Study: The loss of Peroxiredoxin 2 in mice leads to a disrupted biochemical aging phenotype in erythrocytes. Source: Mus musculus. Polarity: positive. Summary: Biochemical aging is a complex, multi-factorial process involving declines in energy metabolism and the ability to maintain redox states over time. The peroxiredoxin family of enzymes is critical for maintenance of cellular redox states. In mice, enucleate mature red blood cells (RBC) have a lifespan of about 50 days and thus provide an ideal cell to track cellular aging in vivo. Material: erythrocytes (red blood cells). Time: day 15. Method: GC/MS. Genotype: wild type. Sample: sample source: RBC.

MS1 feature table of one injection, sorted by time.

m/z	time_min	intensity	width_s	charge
265.1	17.53	1.3e5	9	-
190.1	17.53	8.9e4	3	-
428.7	17.53	7.9e4	2	-
415.1	17.54	1.1e5	2	-
133.6	17.54	1.0e5	2	-
327.1	17.54	1.6e5	1	-
148.1	17.55	1.4e5	4	-
266.1	17.55	6.3e4	2	-
430.2	17.55	6.8e4	3	-
194.1	17.56	7.0e4	2	-
149.1	17.57	9.1e4	3	-
72.3	17.57	2.6e5	4	-
97.2	17.57	8.3e4	2	-
279.5	17.58	8.9e4	4	-
326.2	17.59	1.1e5	3	-
428.5	17.59	7.0e4	3	-
59.3	17.59	6.9e4	1	-
280.5	17.59	1.8e5	3	-
253.0	17.59	6.9e4	5	-
57.0	17.60	6.4e4	2	-
96.4	17.60	1.0e5	1	-
325.4	17.60	1.0e5	2	-
192.1	17.60	1.2e5	5	-
430.0	17.60	7.1e4	2	-
222.1	17.61	6.6e4	3	-
135.1	17.61	1.2e5	11	-
340.2	17.61	8.4e4	1	-
131.1	17.61	7.3e4	5	-
210.2	17.62	8.7e4	6	-
284.0	17.62	7.3e4	1	-
220.7	17.62	7.2e4	3	-
145.6	17.62	6.6e4	3	-
329.1	17.62	7.0e4	1	-
176.4	17.62	9.6e4	2	-
279.3	17.63	8.5e4	3	-
132.2	17.63	7.6e4	1	-
249.0	17.64	1.1e5	1	-
163.0	17.65	8.4e4	4	-
204.4	17.65	1.0e5	4	-
268.2	17.65	8.8e4	2	-
